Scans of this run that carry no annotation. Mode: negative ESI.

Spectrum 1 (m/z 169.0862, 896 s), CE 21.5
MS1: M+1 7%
{"mz": [53.913, 64.040, 69.033, 71.049, 75.110, 77.872, 97.065, 125.059, 125.096, 169.086], "abundance": [4, 4, 5, 9, 4, 4, 6, 11, 100, 43]}

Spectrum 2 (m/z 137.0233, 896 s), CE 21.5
{"mz": [93.033, 108.020, 137.024], "abundance": [82, 16, 100]}

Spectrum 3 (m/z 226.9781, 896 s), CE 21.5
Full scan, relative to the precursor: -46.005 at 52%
{"mz": [68.994, 93.054, 112.984, 158.974, 209.116], "abundance": [13, 9, 100, 9, 13]}

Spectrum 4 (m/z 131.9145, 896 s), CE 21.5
{"mz": [99.925, 100.932, 115.919], "abundance": [8, 6, 100]}

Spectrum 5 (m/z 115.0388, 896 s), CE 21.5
{"mz": [68.994, 97.930, 99.924, 115.039], "abundance": [27, 14, 100, 3]}

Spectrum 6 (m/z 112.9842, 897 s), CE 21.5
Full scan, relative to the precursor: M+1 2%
{"mz": [68.994, 112.984], "abundance": [100, 10]}

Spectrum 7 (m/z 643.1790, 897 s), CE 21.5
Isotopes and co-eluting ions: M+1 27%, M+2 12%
{"mz": [87.885, 100.932, 115.919, 144.119, 158.974, 242.905, 288.947], "abundance": [7, 21, 56, 5, 100, 7, 6]}

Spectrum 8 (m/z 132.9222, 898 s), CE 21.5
{"mz": [100.932, 115.919, 116.920, 132.922], "abundance": [6, 100, 4, 19]}

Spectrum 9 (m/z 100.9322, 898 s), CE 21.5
{"mz": [84.930, 100.932], "abundance": [1, 100]}

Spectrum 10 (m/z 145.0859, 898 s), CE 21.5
{"mz": [83.049, 99.080, 99.924, 100.932, 101.059, 101.932, 115.919, 116.919, 116.927, 145.086], "abundance": [7, 4, 4, 44, 7, 4, 100, 12, 4, 5]}

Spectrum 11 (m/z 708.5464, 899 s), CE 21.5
{"mz": [241.217, 287.286, 288.292, 377.209, 420.253, 438.264, 549.960, 632.346, 708.546], "abundance": [49, 100, 34, 2, 2, 9, 2, 2, 45]}

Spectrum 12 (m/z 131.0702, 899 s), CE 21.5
{"mz": [71.061, 85.064, 87.044, 99.925, 113.925, 131.070], "abundance": [29, 25, 64, 35, 100, 39]}

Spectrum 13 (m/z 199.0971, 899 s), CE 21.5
{"mz": [96.925, 152.914, 155.071, 155.107, 155.892, 156.894, 199.097], "abundance": [49, 28, 21, 56, 20, 46, 100]}

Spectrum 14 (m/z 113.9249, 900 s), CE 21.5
{"mz": [59.049, 68.994, 69.998, 70.028, 73.897, 97.930, 101.015, 113.925], "abundance": [3, 75, 73, 2, 2, 14, 2, 100]}

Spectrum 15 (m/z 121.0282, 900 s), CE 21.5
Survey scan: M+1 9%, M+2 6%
{"mz": [67.916, 94.028, 121.028], "abundance": [2, 5, 100]}

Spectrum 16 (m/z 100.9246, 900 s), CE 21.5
{"mz": [57.033, 100.925], "abundance": [2, 100]}

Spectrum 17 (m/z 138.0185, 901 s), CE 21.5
{"mz": [56.072, 101.017, 108.020, 109.896, 111.007, 127.863, 138.018], "abundance": [3, 3, 9, 4, 4, 4, 100]}

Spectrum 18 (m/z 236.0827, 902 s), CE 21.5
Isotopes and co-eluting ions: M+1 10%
{"mz": [51.950, 91.930, 103.919, 162.165, 174.008, 176.024, 178.040, 194.036, 236.083], "abundance": [9, 25, 20, 10, 35, 74, 100, 10, 25]}

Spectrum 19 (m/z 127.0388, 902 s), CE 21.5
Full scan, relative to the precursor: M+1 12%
{"mz": [50.138, 70.576, 83.049, 92.685, 93.289, 117.125, 127.039], "abundance": [14, 100, 41, 15, 16, 15, 22]}

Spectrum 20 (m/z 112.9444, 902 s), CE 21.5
{"mz": [68.994], "abundance": [100]}

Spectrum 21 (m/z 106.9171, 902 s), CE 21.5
{"mz": [60.047, 62.904, 89.925, 106.917], "abundance": [17, 15, 35, 100]}

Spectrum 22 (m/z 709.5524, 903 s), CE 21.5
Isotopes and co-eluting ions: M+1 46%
{"mz": [241.217, 288.293, 438.263, 709.552], "abundance": [33, 100, 7, 43]}

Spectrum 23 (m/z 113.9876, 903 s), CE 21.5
{"mz": [57.033, 68.994, 69.998, 70.028, 88.940, 97.930, 113.988], "abundance": [2, 100, 85, 3, 2, 18, 18]}

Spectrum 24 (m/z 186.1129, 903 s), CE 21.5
{"mz": [67.993, 125.096, 139.889, 142.897, 158.892, 186.113], "abundance": [3, 61, 4, 13, 14, 100]}

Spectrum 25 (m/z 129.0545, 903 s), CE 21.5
{"mz": [85.028, 99.924, 101.023, 113.023, 117.909, 129.055], "abundance": [100, 76, 35, 22, 23, 28]}

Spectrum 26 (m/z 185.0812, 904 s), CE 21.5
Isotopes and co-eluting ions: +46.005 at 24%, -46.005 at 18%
{"mz": [112.850, 123.080, 125.096, 140.899, 141.091, 156.893, 185.081], "abundance": [9, 16, 27, 73, 100, 87, 70]}

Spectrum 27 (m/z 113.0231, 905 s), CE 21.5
{"mz": [68.994], "abundance": [100]}

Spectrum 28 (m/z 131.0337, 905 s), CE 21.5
{"mz": [85.064, 87.044, 98.938, 99.924, 113.925, 131.034], "abundance": [21, 58, 8, 38, 100, 20]}

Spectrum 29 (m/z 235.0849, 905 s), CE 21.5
{"mz": [68.957, 68.961, 90.932, 102.932, 106.927, 128.984, 141.106, 145.015, 146.959, 173.011, 200.104, 235.083], "abundance": [100, 13, 18, 6, 6, 9, 4, 23, 16, 5, 4, 4]}

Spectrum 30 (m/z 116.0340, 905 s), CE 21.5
{"mz": [99.924, 100.924], "abundance": [100, 4]}

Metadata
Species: Solanum lycopersicum
Instrument: Thermo Q Exactive Plus Orbitrap
This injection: treatment: hypoxia (48 h waterlogging); method: C30 reversed phase, negative mode; material: roots; strain: Moneymaker; extract: isopropanol/chloroform/methanol lipid extraction; chromatography: Reversed phase; Thermo Accucore C30 (150 x 2.1mm,2.6um)
Dataset: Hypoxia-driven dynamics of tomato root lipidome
